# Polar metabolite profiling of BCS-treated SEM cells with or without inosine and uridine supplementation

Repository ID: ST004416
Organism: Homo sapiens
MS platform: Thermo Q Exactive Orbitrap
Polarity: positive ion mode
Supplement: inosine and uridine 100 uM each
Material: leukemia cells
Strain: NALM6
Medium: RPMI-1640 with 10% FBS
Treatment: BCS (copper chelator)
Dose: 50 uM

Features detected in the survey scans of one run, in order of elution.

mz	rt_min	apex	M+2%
428.384	6.35	1.7e5	-
202.119	6.35	1.7e5	-
515.120	6.35	1.5e5	-
438.221	6.35	1.5e5	-
101.071	6.35	1.4e5	-
71.939	6.35	1.2e5	-
296.131	6.36	9.2e5	-
289.072	6.36	7.9e5	-
191.105	6.36	7.5e5	-
156.074	6.36	4.8e5	-
501.390	6.36	4.4e5	-
263.087	6.36	3.8e5	-
301.053	6.36	2.8e5	-
142.096	6.36	2.3e5	-
155.034	6.36	2.1e5	-
116.043	6.36	2.1e5	-
390.139	6.36	1.8e5	-
73.028	6.36	1.7e5	-
469.399	6.36	1.7e5	-
344.227	6.36	1.5e5	-
137.060	6.36	1.4e5	-
280.162	6.36	1.4e5	-
101.023	6.36	1.3e5	-
319.063	6.38	6.2e5	-
323.108	6.38	5.9e5	-
162.040	6.38	4.9e5	-
183.029	6.38	3.0e5	-
270.102	6.38	3.0e5	-
720.587	6.38	1.9e5	-
420.319	6.38	1.3e5	-
181.050	6.38	1.3e5	-
399.146	6.40	3.6e5	-
488.358	6.40	2.9e5	-
251.185	6.40	2.8e5	-
164.143	6.40	1.9e5	-
149.060	6.40	1.6e5	-
326.084	6.40	1.4e5	-
547.128	6.40	1.3e5	-
195.123	6.42	7.2e5	-
389.118	6.42	6.7e5	-
137.079	6.42	5.3e5	-
198.089	6.42	2.8e5	-
256.175	6.42	2.4e5	-
231.030	6.42	2.2e5	-
366.053	6.42	1.4e5	-
461.207	6.42	1.4e5	-
179.064	6.42	1.2e5	-
305.268	6.42	1.2e5	-
367.049	6.44	5.3e5	-
209.044	6.44	4.6e5	-
329.047	6.44	4.1e5	-
243.050	6.44	2.6e5	-
119.034	6.44	2.3e5	-
206.066	6.44	2.0e5	-
138.091	6.44	1.5e5	-
182.090	6.44	1.3e5	-
814.462	6.46	2.9e5	-
412.389	6.46	2.3e5	-
185.044	6.46	2.0e5	-
488.139	6.46	1.7e5	-
752.513	6.46	1.3e5	-
128.107	6.46	1.3e5	-
203.055	6.46	1.2e5	-
736.574	6.46	1.2e5	-
770.564	6.46	1.1e5	-
150.128	6.48	3.2e5	-
548.504	6.48	1.7e5	-
129.139	6.48	1.4e5	-
325.124	6.48	1.2e5	-
262.092	6.50	5.5e5	-
385.128	6.50	5.5e5	-
171.077	6.50	4.5e5	-
246.001	6.50	3.3e5	-
213.123	6.50	3.3e5	-
144.102	6.50	3.2e5	-
410.373	6.50	2.0e5	-
190.050	6.50	1.9e5	-
422.129	6.50	1.6e5	-
768.587	6.50	1.5e5	-
304.066	6.50	1.5e5	-
203.062	6.50	1.5e5	-
263.187	6.50	1.5e5	-
154.050	6.50	1.4e5	-
139.039	6.50	1.3e5	-
123.080	6.50	1.3e5	-
184.108	6.50	1.3e5	-
147.080	6.50	1.2e5	-
237.169	6.50	1.2e5	-
621.439	6.50	9.8e4	-
247.093	6.52	9.5e5	-
289.054	6.52	7.9e5	-
234.097	6.52	7.8e5	-
191.103	6.52	7.1e5	-
247.129	6.52	3.5e5	-
161.092	6.52	2.2e5	-
437.092	6.52	2.1e5	-
150.027	6.52	1.8e5	-
208.169	6.52	1.6e5	-
239.066	6.52	1.2e5	-
219.057	6.52	9.0e4	-
244.129	6.54	6.4e5	-
810.132	6.54	5.8e5	-
116.079	6.54	1.3e5	-
333.062	6.54	1.2e5	-
270.315	6.54	1.1e5	-
329.061	6.56	3.0e5	-
350.326	6.56	1.4e5	-
240.050	6.56	1.3e5	-
518.257	6.56	1.1e5	-
796.618	6.56	1.1e5	-
347.058	6.56	1.1e5	-
157.050	6.56	1.1e5	-
290.240	6.56	8.9e4	-
174.095	6.58	1.5e5	-
176.139	6.58	1.3e5	-
202.082	6.58	1.1e5	-
251.047	6.58	8.9e4	-
116.038	6.60	3.6e5	-
167.034	6.60	1.8e5	-
307.113	6.60	1.7e5	-
236.014	6.60	1.5e5	-
129.066	6.60	1.3e5	-
351.043	6.60	1.1e5	-
205.082	6.60	1.1e5	-
318.080	6.60	9.6e4	-
174.128	6.62	1.3e5	-
282.083	6.62	1.1e5	-
322.295	6.62	9.4e4	-
252.071	6.63	1.3e5	-
257.026	6.65	4.4e5	-
472.240	6.65	1.2e5	-
125.090	6.65	1.2e5	-
215.055	6.67	3.8e5	-
112.076	6.67	1.5e5	-
302.243	6.67	1.4e5	-
379.086	6.67	1.3e5	-
137.046	6.67	1.2e5	-
205.090	6.67	1.2e5	-
155.107	6.67	9.8e4	-
283.175	6.69	1.0e5	-
345.081	6.69	1.0e5	-
277.200	6.69	9.9e4	-
444.379	6.71	5.6e5	-
327.008	6.71	2.2e5	-
233.085	6.71	1.7e5	-
290.268	6.71	1.3e5	-
314.146	6.73	1.3e5	-
242.175	6.73	1.1e5	-
168.049	6.75	2.1e5	-
140.071	6.75	1.5e5	-
202.119	6.75	1.1e5	-
186.076	6.77	4.0e5	-
167.057	6.77	2.7e5	-
362.120	6.77	2.1e5	-
154.044	6.77	1.5e5	-
342.102	6.77	1.3e5	-
216.196	6.77	1.2e5	-
344.090	6.79	5.1e5	-
279.118	6.79	2.3e5	-
285.013	6.79	2.1e5	-
245.194	6.79	1.9e5	-
150.112	6.79	1.3e5	-
286.248	6.79	1.2e5	-
149.027	6.81	3.4e5	-
192.039	6.81	2.0e5	-
815.696	6.81	1.6e5	-
688.112	6.81	1.3e5	-
570.457	6.81	1.2e5	-
173.021	6.83	4.7e5	-
426.124	6.83	2.8e5	-
202.180	6.83	1.4e5	-
403.084	6.83	1.4e5	-
173.044	6.83	1.3e5	-
649.464	6.85	4.2e5	-
227.183	6.85	3.1e5	-
150.076	6.85	2.4e5	-
217.071	6.85	2.2e5	-
212.059	6.85	2.1e5	-
393.102	6.85	1.6e5	-
340.986	6.85	1.4e5	-
196.060	6.85	1.3e5	-
719.576	6.85	1.3e5	-
203.103	6.87	9.8e5	-
366.115	6.87	6.4e5	-
167.045	6.87	3.8e5	-
98.984	6.87	3.3e5	-
794.604	6.87	2.9e5	-
137.034	6.87	2.8e5	-
311.108	6.87	2.7e5	-
295.085	6.87	1.7e5	-
706.537	6.87	1.6e5	-
224.113	6.87	1.6e5	-
398.128	6.87	1.4e5	-
243.097	6.87	1.4e5	-
185.056	6.89	1.0e6	-
275.074	6.89	4.7e5	-
138.076	6.89	3.2e5	-
763.599	6.89	2.7e5	-
84.509	6.89	2.1e5	-
813.618	6.89	1.9e5	-
89.034	6.89	1.8e5	-
259.092	6.89	1.8e5	-
127.050	6.89	1.6e5	-
809.586	6.89	1.6e5	-
386.129	6.89	1.5e5	-
361.207	6.89	1.4e5	-
276.090	6.89	1.3e5	-
787.665	6.89	1.1e5	-
87.399	6.89	1.0e5	-
438.100	6.91	9.7e5	-
155.045	6.91	5.0e5	-
248.076	6.91	5.0e5	-
298.093	6.91	4.4e5	-
300.994	6.91	4.1e5	-
214.071	6.91	3.9e5	-
150.058	6.91	3.8e5	-
785.587	6.91	2.4e5	-
253.111	6.91	1.9e5	-
365.107	6.91	1.6e5	-
498.108	6.91	1.3e5	-
113.023	6.91	1.1e5	-
84.620	6.91	1.0e5	-
276.071	6.92	8.8e5	-
236.076	6.92	7.2e5	-
305.001	6.92	4.2e5	-
213.016	6.92	3.3e5	-
303.049	6.92	3.1e5	-
216.087	6.92	2.4e5	-
366.139	6.92	2.3e5	-
315.080	6.92	2.1e5	-
284.097	6.92	2.0e5	-
138.055	6.92	1.9e5	-
160.060	6.92	1.7e5	-
245.076	6.92	1.7e5	-
322.008	6.92	1.4e5	-
164.995	6.92	1.4e5	-
332.075	6.92	1.4e5	-
264.088	6.92	1.3e5	-
142.123	6.92	1.3e5	-
168.065	6.92	1.2e5	-
400.125	6.92	1.1e5	-
147.022	6.92	1.1e5	-
293.097	6.94	9.6e5	-
235.092	6.94	5.3e5	-
322.106	6.94	4.9e5	-
249.060	6.94	4.4e5	-
454.119	6.94	3.4e5	-
472.110	6.94	3.1e5	-
704.577	6.94	2.6e5	-
292.113	6.94	2.3e5	-
219.057	6.94	1.6e5	-
168.077	6.94	1.4e5	-
796.618	6.94	1.3e5	-
229.957	6.94	1.3e5	-
231.145	6.94	1.3e5	-
196.073	6.96	5.8e5	-
331.044	6.96	3.4e5	-
264.107	6.96	2.4e5	-
188.092	6.96	2.3e5	-
187.071	6.96	2.0e5	-
133.032	6.96	1.8e5	-
244.081	6.96	1.7e5	-
254.069	6.96	1.5e5	-
736.574	6.96	1.3e5	-
408.113	6.96	1.2e5	-
282.118	6.98	5.2e5	-
231.050	6.98	4.3e5	-
180.087	6.98	3.6e5	-
171.040	6.98	2.8e5	-
500.105	6.98	2.1e5	-
814.686	6.98	2.0e5	-
297.069	6.98	1.7e5	-
836.613	6.98	1.4e5	-
440.103	6.98	1.3e5	-
200.055	6.98	1.3e5	-
213.039	6.98	1.0e5	-
178.035	6.98	9.9e4	-
330.129	6.98	9.8e4	-
164.055	7.00	4.7e5	-
336.325	7.00	3.6e5	-
205.086	7.00	3.5e5	-
271.042	7.00	3.3e5	-
260.076	7.00	3.2e5	-
258.060	7.00	2.4e5	-
239.066	7.00	2.3e5	-
399.087	7.00	2.2e5	-
143.045	7.00	1.6e5	-
188.055	7.00	1.6e5	-
230.175	7.00	1.5e5	-
275.134	7.00	1.4e5	-
207.061	7.00	1.2e5	-
364.123	7.00	1.1e5	-
330.102	7.00	1.1e5	-
84.044	7.02	9.1e5	-
210.061	7.02	6.5e5	-
191.066	7.02	6.2e5	-
278.087	7.02	6.2e5	-
236.150	7.02	4.7e5	-
326.088	7.02	4.5e5	-
172.061	7.02	2.9e5	-
193.047	7.02	2.1e5	-
156.065	7.02	1.9e5	-
368.118	7.02	1.6e5	-
71.939	7.02	1.6e5	-
201.039	7.02	1.5e5	-
775.602	7.02	1.3e5	-
242.066	7.02	1.3e5	-
264.071	7.02	1.3e5	-
336.072	7.02	1.2e5	-
813.682	7.04	3.2e5	-
191.979	7.04	2.8e5	-
190.071	7.04	2.3e5	-
194.102	7.04	2.1e5	-
72.044	7.04	1.7e5	-
194.054	7.06	8.0e5	-
148.097	7.06	5.2e5	-
192.041	7.06	5.1e5	-
146.045	7.06	3.8e5	-
209.153	7.06	2.0e5	-
218.066	7.06	1.8e5	-
319.124	7.06	1.7e5	-
230.006	7.06	1.3e5	-
209.003	7.06	1.3e5	-
123.084	7.08	4.4e5	-
563.110	7.08	4.0e5	-
747.608	7.08	1.9e5	-
344.135	7.08	1.8e5	-
276.090	7.08	1.2e5	-
273.071	7.08	1.1e5	-
270.148	7.08	1.0e5	-
397.073	7.10	4.2e5	-
357.081	7.10	2.6e5	-
147.092	7.10	2.4e5	-
227.102	7.10	2.2e5	-
518.152	7.10	1.9e5	-
126.055	7.10	1.5e5	-
270.118	7.10	1.4e5	-
420.319	7.10	1.4e5	-
197.056	7.10	1.3e5	-
247.092	7.14	9.5e5	-
231.097	7.14	8.0e5	-
319.076	7.14	3.6e5	-
362.107	7.14	1.2e5	-
344.227	7.14	1.1e5	-
142.086	7.14	1.0e5	-
202.035	7.16	8.6e5	-
401.214	7.16	4.4e5	-
230.113	7.16	2.2e5	-
198.149	7.16	2.1e5	-
329.004	7.16	2.1e5	-
236.014	7.16	1.9e5	-
234.061	7.16	1.7e5	-
352.123	7.16	1.4e5	-
195.061	7.16	1.1e5	-
252.144	7.17	7.2e5	-
354.083	7.17	7.0e5	-
265.103	7.17	5.1e5	-
146.081	7.17	4.5e5	-
266.087	7.17	4.3e5	-
349.090	7.17	3.8e5	-
203.055	7.17	2.5e5	-
291.082	7.17	2.3e5	-
162.076	7.17	2.3e5	-
359.038	7.17	2.1e5	-
229.118	7.17	1.8e5	-
392.118	7.17	1.7e5	-
118.050	7.17	1.3e5	-
91.058	7.17	1.2e5	-
123.080	7.17	1.2e5	-
216.050	7.17	1.1e5	-
282.082	7.17	1.0e5	-
187.108	7.19	3.1e5	-
321.092	7.19	2.1e5	-
143.034	7.19	1.8e5	-
176.055	7.19	1.8e5	-
405.100	7.19	1.7e5	-
304.065	7.19	1.6e5	-
294.101	7.19	1.4e5	-
346.124	7.19	1.3e5	-
433.094	7.19	1.2e5	-
267.083	7.19	9.9e4	-
178.071	7.21	4.6e5	-
208.081	7.21	1.8e5	-
309.041	7.21	1.4e5	-
428.384	7.21	1.4e5	-
277.199	7.21	1.4e5	-
387.089	7.21	1.3e5	-
152.057	7.21	1.2e5	-
290.269	7.21	1.2e5	-
214.032	7.23	9.8e5	-
220.081	7.23	5.6e5	-
268.102	7.23	5.4e5	-
205.118	7.23	4.1e5	-
191.102	7.23	3.6e5	-
174.088	7.23	2.9e5	-
395.132	7.23	2.4e5	-
263.087	7.23	2.0e5	-
273.058	7.23	1.9e5	-
377.085	7.23	1.9e5	-
193.159	7.23	1.8e5	-
